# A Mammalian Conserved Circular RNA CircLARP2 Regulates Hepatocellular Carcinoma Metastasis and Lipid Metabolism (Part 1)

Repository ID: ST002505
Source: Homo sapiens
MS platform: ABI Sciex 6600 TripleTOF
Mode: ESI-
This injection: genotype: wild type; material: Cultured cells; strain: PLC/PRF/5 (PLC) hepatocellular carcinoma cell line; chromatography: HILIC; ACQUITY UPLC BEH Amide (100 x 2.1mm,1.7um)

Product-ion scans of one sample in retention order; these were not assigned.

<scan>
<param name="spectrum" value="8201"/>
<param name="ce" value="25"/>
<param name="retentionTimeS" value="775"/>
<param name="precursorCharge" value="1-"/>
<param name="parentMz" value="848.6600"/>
<mz>168.0425 303.2341 305.2482 333.2810 335.2957 357.2809 361.3110 780.6004 798.6617</mz>
<relInt>1440 591 404 581 752 581 713 601 9999</relInt>
</scan>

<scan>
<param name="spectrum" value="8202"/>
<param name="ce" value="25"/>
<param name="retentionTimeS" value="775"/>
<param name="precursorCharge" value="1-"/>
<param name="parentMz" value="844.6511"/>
<mz>78.9582 89.0235 101.0240 119.0340 152.9956 281.2502 307.2667 335.2974 339.3281 367.3582 417.2441 422.4007 475.3220 493.3309 503.3517 757.5778 784.6310 798.6532</mz>
<relInt>3508 2866 2073 1819 7465 5473 1548 3767 9999 3855 1626 4785 6528 2507 1955 8744 4106 1377</relInt>
</scan>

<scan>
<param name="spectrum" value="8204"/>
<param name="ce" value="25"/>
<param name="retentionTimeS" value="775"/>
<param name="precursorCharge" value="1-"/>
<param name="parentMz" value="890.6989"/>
<mz>89.0236 101.0238 102.9558 113.0235 119.0345 179.0553 422.4032 754.5876 844.6972</mz>
<relInt>7607 2759 2289 2885 3242 1891 9999 1546 5039</relInt>
</scan>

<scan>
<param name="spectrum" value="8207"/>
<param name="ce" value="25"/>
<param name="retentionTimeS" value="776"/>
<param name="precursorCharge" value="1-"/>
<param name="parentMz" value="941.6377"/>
<mz>78.9582 128.9588 168.0429 217.8357 274.9960 277.0199 561.5322 797.6538</mz>
<relInt>1149 2990 1557 1107 1120 1147 1075 9999</relInt>
</scan>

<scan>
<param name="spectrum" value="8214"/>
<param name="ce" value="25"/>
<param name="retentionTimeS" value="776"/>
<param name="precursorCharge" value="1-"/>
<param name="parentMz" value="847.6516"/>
<mz>78.9582 168.0427 797.6574</mz>
<relInt>586 1826 9999</relInt>
</scan>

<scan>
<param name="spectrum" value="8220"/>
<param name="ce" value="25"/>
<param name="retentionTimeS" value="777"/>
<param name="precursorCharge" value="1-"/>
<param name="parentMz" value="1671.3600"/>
<mz>78.9582 168.0427 797.6575 798.6612</mz>
<relInt>881 1592 9999 8998</relInt>
</scan>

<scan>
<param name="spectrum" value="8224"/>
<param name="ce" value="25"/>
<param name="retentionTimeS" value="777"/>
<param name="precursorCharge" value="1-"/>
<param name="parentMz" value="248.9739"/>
<mz>112.9849 248.9740</mz>
<relInt>1703 9999</relInt>
</scan>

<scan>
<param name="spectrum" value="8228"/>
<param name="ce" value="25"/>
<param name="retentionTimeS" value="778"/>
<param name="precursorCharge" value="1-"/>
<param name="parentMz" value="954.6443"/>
<mz>104.9541 112.9850 120.9455 302.0706 325.1922 345.2270 513.0682 819.7454 905.9592</mz>
<relInt>499 9999 564 574 495 543 581 624 569</relInt>
</scan>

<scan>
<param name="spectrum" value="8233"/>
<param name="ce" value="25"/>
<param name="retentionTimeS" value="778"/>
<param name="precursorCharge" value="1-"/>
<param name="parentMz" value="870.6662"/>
<mz>78.9582 89.0237 101.0238 119.0348 152.9952 281.2499 301.9064 305.2493 333.2821 365.3442 404.9125 417.2424 501.3375 519.3512 644.6047 783.5942 810.6381 824.6678</mz>
<relInt>2822 1977 1056 699 3642 2861 1000 9999 4577 6186 579 1189 3156 1398 1688 4895 5693 2220</relInt>
</scan>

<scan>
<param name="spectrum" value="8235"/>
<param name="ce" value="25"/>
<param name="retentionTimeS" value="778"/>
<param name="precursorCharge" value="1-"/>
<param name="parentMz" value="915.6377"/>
<mz>83.0869 102.9561 280.2369 301.8976 329.8478 346.2596 616.1355 741.8430 797.6554 909.9363</mz>
<relInt>440 9999 554 917 473 462 489 446 1465 544</relInt>
</scan>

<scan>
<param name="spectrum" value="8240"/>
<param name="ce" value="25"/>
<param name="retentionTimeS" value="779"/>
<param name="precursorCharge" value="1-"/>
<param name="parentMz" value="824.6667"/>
<mz>78.9581 89.0236 101.0237 113.0235 119.0345 168.0429 179.0558 281.2492 307.2677 308.2704 309.2751 335.2969 556.6289 585.8713 644.6013 662.6051 756.5938 824.6733</mz>
<relInt>1234 4272 2505 1180 1885 2707 954 788 853 610 737 2269 624 612 2495 978 1976 9999</relInt>
</scan>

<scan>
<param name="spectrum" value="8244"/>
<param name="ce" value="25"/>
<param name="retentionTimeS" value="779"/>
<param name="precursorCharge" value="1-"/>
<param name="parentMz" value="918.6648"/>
<mz>104.9531 229.1967 283.2441 301.9045 327.2343 327.2766 530.3993 548.4105 858.6436</mz>
<relInt>1098 609 3359 668 9999 659 723 2160 5419</relInt>
</scan>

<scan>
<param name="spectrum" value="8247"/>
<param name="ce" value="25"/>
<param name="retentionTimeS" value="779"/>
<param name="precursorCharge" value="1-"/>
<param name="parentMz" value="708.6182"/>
<mz>89.0236 217.1263</mz>
<relInt>9999 406</relInt>
</scan>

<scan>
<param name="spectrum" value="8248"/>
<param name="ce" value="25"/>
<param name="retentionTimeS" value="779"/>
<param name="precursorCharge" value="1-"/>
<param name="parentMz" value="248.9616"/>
<mz>112.9850</mz>
<relInt>9999</relInt>
</scan>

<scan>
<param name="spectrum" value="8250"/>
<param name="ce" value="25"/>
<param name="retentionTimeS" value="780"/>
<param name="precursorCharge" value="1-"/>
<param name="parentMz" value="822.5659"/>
<mz>95.9978 279.2354 281.2509 303.2336 305.2507 307.2655 335.2983 464.3178 527.0492 754.5817 772.6406</mz>
<relInt>468 745 801 2697 1095 9999 1310 904 522 3811 756</relInt>
</scan>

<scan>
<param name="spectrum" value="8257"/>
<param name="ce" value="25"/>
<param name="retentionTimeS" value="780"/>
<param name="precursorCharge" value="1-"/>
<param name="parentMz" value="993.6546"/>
<mz>112.9849 180.9729 797.6565</mz>
<relInt>9999 1183 987</relInt>
</scan>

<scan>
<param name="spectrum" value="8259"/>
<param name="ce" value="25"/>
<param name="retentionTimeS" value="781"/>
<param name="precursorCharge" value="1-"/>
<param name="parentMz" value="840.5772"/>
<mz>281.2501 283.2655 309.2812 480.3140 772.5920</mz>
<relInt>719 3767 9999 461 4467</relInt>
</scan>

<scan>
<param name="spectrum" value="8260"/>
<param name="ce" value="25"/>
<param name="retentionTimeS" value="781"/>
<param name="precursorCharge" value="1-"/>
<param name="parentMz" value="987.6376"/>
<mz>112.9849 146.9608 174.9560</mz>
<relInt>689 2881 9999</relInt>
</scan>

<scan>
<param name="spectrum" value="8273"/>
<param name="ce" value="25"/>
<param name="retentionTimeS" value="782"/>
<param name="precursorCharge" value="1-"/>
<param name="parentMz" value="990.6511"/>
<mz>112.9849 174.9563 180.9731</mz>
<relInt>9999 688 1134</relInt>
</scan>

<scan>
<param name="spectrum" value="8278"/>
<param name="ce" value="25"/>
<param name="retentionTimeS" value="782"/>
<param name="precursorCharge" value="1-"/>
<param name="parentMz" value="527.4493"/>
<mz>103.9424 301.9480 505.5538 527.4490</mz>
<relInt>69 150 74 9999</relInt>
</scan>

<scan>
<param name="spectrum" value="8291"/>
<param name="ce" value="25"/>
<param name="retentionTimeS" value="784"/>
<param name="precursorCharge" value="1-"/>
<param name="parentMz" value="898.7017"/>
<mz>89.0236</mz>
<relInt>9999</relInt>
</scan>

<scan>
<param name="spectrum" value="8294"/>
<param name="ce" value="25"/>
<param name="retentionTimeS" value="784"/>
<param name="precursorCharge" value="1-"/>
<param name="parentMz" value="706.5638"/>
<mz>87.0079 112.9850 301.9488 541.7567</mz>
<relInt>776 9999 525 416</relInt>
</scan>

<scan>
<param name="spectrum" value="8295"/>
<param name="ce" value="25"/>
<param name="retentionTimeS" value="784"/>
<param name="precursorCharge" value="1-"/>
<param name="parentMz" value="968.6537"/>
<mz>100.9328 112.9849 115.9201 158.9752 302.1103 780.7161</mz>
<relInt>1774 780 9999 8642 420 419</relInt>
</scan>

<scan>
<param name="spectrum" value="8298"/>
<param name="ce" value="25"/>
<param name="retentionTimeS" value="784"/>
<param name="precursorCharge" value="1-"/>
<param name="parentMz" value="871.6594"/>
<mz>78.9584 168.0430 811.6733</mz>
<relInt>544 1907 9999</relInt>
</scan>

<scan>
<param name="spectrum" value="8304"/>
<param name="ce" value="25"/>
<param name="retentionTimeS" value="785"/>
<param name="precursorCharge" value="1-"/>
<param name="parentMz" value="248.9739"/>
<mz>112.9850 213.5057 216.2654 248.9741</mz>
<relInt>649 154 51 9999</relInt>
</scan>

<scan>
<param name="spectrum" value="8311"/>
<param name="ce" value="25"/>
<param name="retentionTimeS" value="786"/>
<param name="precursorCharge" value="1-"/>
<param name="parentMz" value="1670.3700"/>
<mz>78.9584 168.0432 797.6544 799.6724 799.8383 800.6769</mz>
<relInt>776 1595 842 9999 583 8627</relInt>
</scan>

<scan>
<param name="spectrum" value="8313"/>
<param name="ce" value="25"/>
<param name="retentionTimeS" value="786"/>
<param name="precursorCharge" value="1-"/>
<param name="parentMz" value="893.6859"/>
<mz>82.9534 84.0082 89.0236 101.0239 113.0242 118.9658 119.0341 202.9865 285.0317 301.9005 384.2471 646.6180 808.6669</mz>
<relInt>4753 9999 3508 3691 2447 5136 2905 2507 1789 2876 2016 6786 4587</relInt>
</scan>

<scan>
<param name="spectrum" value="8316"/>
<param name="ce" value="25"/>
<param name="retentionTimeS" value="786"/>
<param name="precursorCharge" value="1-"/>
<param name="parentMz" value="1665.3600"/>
<mz>85.4612 89.0236 101.0237 113.0239 119.0342 143.0349 179.0566 197.7908 289.6373 303.2337 304.2392 365.3407 630.3632 646.6188 647.6206 652.0941 808.6692 809.6709</mz>
<relInt>676 6020 2993 1865 3923 933 1448 726 736 1043 906 754 698 6825 5029 712 9999 9027</relInt>
</scan>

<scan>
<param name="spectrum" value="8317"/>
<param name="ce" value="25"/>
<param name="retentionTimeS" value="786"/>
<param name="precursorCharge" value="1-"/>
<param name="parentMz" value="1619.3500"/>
<mz>89.0236 101.0237 113.0240 119.0342 143.7053 161.0465 179.0561 214.3431 301.8477 364.3606 468.8093 646.6195 647.6205 681.3087 808.6702 809.6743 914.0454 1090.5023</mz>
<relInt>9477 8085 3718 5507 915 1018 1910 843 810 1149 923 9999 8114 1061 8124 9350 923 1048</relInt>
</scan>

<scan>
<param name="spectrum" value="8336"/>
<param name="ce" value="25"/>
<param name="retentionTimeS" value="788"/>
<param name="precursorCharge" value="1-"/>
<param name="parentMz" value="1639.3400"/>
<mz>89.0236 101.0238 113.0236 119.0346 179.0560 213.5982 303.2352 620.6005 621.6149 622.3223 646.6069 647.6185 672.3993 714.7013 782.6597 783.6662 808.6704 809.6725</mz>
<relInt>8246 5829 3496 6049 2617 4174 4206 5302 3034 2610 4489 6537 2420 2479 7558 9999 5981 9760</relInt>
</scan>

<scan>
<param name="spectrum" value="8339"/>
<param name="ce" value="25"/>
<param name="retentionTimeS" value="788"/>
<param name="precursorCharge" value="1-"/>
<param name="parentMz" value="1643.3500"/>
<mz>78.9581 112.2929 168.0430 773.6614 797.6722 798.6600 799.6724</mz>
<relInt>609 426 871 1966 552 783 9999</relInt>
</scan>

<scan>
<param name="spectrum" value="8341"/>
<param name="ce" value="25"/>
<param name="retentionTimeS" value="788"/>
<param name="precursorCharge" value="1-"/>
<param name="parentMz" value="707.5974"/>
<mz>112.9847 168.0885</mz>
<relInt>9999 2376</relInt>
</scan>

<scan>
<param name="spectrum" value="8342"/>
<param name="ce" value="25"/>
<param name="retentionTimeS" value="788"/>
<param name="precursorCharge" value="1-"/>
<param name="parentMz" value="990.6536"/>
<mz>112.9849 146.9612 174.9561 180.9725 240.2629 323.9398 822.2026 830.6473 968.6762</mz>
<relInt>9999 1110 4709 640 500 504 514 677 501</relInt>
</scan>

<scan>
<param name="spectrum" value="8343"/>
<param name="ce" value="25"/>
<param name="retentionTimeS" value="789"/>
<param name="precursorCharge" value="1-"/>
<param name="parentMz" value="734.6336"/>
<mz>89.0236</mz>
<relInt>9999</relInt>
</scan>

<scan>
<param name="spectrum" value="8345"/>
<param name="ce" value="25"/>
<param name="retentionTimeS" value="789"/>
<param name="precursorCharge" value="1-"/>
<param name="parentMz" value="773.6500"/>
<mz>78.9582 126.9046 140.0117 168.0430 253.2180 254.2217 281.2497 282.2531 283.2661 284.2692 309.2807 310.2850 311.2968 312.3005 337.3146 338.3151 339.3272 340.3326</mz>
<relInt>3355 1827 632 8183 2431 1309 9999 6569 674 663 2126 1941 2754 2536 420 586 635 553</relInt>
</scan>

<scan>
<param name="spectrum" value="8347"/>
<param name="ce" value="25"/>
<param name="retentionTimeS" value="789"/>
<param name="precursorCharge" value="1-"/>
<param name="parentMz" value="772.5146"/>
<mz>126.9045 140.0114 253.2183 281.2497 283.2654 309.2811 311.2968 337.3125 339.3285</mz>
<relInt>1068 436 2282 9999 779 2400 3015 677 715</relInt>
</scan>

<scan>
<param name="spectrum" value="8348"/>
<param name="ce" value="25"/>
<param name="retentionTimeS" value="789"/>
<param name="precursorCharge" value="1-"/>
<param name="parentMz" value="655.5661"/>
<mz>121.0057 197.5315 356.3253</mz>
<relInt>7846 7335 9999</relInt>
</scan>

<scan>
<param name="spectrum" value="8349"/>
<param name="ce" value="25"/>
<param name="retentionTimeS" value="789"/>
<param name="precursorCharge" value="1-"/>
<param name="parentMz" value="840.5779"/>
<mz>113.8513 196.0385 253.2185 281.2492 283.2638 309.2815 311.2970 339.3294 772.5892</mz>
<relInt>423 579 3049 9999 884 3396 3381 1312 6630</relInt>
</scan>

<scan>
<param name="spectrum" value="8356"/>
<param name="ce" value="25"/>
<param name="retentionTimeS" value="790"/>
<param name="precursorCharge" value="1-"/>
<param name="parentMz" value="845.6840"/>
<mz>78.9582 168.0431 309.2810 310.2850 337.3129 338.3155 785.6554</mz>
<relInt>665 1830 634 456 629 598 9999</relInt>
</scan>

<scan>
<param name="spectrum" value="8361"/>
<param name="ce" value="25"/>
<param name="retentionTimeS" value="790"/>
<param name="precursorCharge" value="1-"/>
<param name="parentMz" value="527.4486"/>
<mz>76.9417 89.9209 213.9465 272.7375 527.4493</mz>
<relInt>355 327 329 438 9999</relInt>
</scan>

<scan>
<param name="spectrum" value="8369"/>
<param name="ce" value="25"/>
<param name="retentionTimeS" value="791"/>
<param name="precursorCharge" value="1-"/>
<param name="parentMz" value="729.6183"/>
<mz>82.9538 84.0082 101.9700 281.2495 282.2527 301.8987 309.2806 644.6080</mz>
<relInt>836 3672 668 9999 6972 765 785 967</relInt>
</scan>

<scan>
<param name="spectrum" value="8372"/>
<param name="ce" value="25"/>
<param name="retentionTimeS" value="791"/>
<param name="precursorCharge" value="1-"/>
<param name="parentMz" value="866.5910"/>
<mz>118.9658 202.9878 253.2188 281.2495 283.2663 332.1042 335.2950 337.3134 386.0903 759.8571 798.6031 866.5974</mz>
<relInt>1258 721 2075 9999 920 567 3354 5117 632 521 5663 1944</relInt>
</scan>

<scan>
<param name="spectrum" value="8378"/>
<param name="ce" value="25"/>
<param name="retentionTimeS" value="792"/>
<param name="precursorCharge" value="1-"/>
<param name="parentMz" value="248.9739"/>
<mz>112.9850 248.9740</mz>
<relInt>1666 9999</relInt>
</scan>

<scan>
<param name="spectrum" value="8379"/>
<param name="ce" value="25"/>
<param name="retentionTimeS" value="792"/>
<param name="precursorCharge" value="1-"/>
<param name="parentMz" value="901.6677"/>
<mz>112.9849 267.2348 281.2513 773.6606 841.6534</mz>
<relInt>9999 421 673 855 616</relInt>
</scan>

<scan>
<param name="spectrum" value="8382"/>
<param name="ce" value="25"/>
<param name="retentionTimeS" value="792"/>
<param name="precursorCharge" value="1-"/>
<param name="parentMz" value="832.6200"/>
<mz>78.9583 89.0238 168.0431 255.2337 267.2323 281.2495 283.2652 301.9473 309.2794 626.3797 771.6533 772.6453 773.6541 786.6664</mz>
<relInt>729 426 2240 704 476 7123 2086 614 691 446 524 9999 760 952</relInt>
</scan>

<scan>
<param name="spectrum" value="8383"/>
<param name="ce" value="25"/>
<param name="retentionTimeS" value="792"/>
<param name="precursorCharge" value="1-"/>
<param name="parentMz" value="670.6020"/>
<mz>132.1012 187.8896 247.9989 284.8167 308.7027 338.3452 380.3569 390.9356 421.4447 624.5928</mz>
<relInt>1267 1401 1533 1412 1682 3005 4558 1332 1274 9999</relInt>
</scan>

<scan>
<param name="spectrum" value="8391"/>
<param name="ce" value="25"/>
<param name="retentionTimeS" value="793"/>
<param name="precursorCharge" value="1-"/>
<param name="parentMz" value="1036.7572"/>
<mz>75.9237 89.0236 97.0288 98.1275 101.0236 112.9850 113.0238 119.0341 143.0346 161.0457 179.0564 298.0588 301.9448 330.7237 333.2780 422.3996 990.7484</mz>
<relInt>846 4897 1282 832 5170 2668 2641 1302 1952 5429 6269 871 1477 738 848 1767 9999</relInt>
</scan>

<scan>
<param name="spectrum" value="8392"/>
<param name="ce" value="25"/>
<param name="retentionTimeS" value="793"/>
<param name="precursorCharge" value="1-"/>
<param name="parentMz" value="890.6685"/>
<mz>283.2438 303.2343 327.2343 339.3293 822.6146 830.6453</mz>
<relInt>2995 3935 9999 1345 1570 3032</relInt>
</scan>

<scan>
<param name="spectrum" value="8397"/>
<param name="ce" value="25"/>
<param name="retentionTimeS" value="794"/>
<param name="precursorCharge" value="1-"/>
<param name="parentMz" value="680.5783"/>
<mz>295.8760 301.9543 645.0397</mz>
<relInt>4978 9999 5334</relInt>
</scan>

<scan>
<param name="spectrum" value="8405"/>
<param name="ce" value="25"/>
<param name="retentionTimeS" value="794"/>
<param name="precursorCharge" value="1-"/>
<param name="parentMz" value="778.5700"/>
<mz>100.9328 115.9200 158.9755 164.0754 255.2327 277.7662 574.4333 718.5421</mz>
<relInt>1629 9999 8632 1356 5327 1450 1450 1882</relInt>
</scan>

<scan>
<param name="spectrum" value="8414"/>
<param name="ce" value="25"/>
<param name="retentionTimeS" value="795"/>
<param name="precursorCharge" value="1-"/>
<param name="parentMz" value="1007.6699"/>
<mz>89.0236 101.0237 112.9849 113.0236 179.0557 180.9731 301.9069 811.6727 961.7393</mz>
<relInt>1006 883 9999 669 473 1349 528 1051 1661</relInt>
</scan>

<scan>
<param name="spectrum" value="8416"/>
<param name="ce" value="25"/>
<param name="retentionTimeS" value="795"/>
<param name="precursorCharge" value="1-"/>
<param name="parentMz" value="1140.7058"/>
<mz>112.9850 128.8602 180.9730 958.7292</mz>
<relInt>9999 782 1594 1545</relInt>
</scan>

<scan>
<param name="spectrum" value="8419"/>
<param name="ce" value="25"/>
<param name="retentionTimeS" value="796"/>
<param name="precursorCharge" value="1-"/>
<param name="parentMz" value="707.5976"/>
<mz>206.9061 417.9547 422.6565 599.9637</mz>
<relInt>8109 9999 9408 8564</relInt>
</scan>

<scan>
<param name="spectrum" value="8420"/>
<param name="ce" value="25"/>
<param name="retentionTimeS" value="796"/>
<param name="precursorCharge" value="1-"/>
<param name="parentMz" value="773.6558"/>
<mz>78.9582 126.9046 168.0429 253.2186 254.2220 281.2495 282.2528 283.2663 284.2682 301.9477 309.2814 310.2851 311.2964 339.3298 340.3331 773.6592</mz>
<relInt>1280 194 3686 954 465 748 573 278 209 151 591 459 198 167 266 9999</relInt>
</scan>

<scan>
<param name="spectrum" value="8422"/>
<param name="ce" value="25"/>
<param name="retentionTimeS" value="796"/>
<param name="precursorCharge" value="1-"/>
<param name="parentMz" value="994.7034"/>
<mz>76.0442 89.0235 99.9729 101.0241 112.9849 161.8147 179.0568 253.7717 301.9053 634.6179 796.6674 958.7244 994.7059</mz>
<relInt>1286 2976 1216 2019 9999 1266 1769 1288 1933 1730 1852 6533 1850</relInt>
</scan>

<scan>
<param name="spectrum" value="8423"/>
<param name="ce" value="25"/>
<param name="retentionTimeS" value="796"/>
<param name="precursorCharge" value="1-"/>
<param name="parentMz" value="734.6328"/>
<mz>89.0236 103.0788 112.9849 272.0927 312.8261 367.9560 516.1994 602.6747</mz>
<relInt>9999 651 1555 705 691 717 706 809</relInt>
</scan>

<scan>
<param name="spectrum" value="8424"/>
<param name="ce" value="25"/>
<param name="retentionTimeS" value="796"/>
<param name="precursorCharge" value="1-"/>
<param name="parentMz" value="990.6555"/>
<mz>89.0235 97.0284 101.0238 112.9849 113.0237 119.0341 131.0341 143.0344 161.0452 174.9556 179.0560 221.0670 253.2172 267.9680 367.3572 422.4021 469.4080 666.6406</mz>
<relInt>7201 1207 7231 9472 4975 2759 1126 2641 6752 2558 9999 1730 1899 2956 1120 3569 957 1553</relInt>
</scan>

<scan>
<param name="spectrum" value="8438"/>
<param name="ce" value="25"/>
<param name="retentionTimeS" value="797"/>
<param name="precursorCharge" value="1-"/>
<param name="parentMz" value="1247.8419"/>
<mz>101.0238 113.0240 119.0338 131.0338 161.0454 217.8590 230.2765 242.9459 262.0939 511.6681 701.2379 1146.8672 1201.8296</mz>
<relInt>5385 2363 2301 2357 2291 2097 2252 2876 2253 2156 2553 2519 9999</relInt>
</scan>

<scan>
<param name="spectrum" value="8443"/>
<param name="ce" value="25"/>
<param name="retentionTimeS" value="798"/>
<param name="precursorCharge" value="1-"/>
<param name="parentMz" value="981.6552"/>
<mz>112.9850 180.9733 785.6595</mz>
<relInt>9999 1023 1118</relInt>
</scan>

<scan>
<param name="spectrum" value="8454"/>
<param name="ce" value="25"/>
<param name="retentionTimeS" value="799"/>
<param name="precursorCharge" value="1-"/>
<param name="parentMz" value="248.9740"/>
<mz>112.9850 180.9111 248.9740</mz>
<relInt>1780 73 9999</relInt>
</scan>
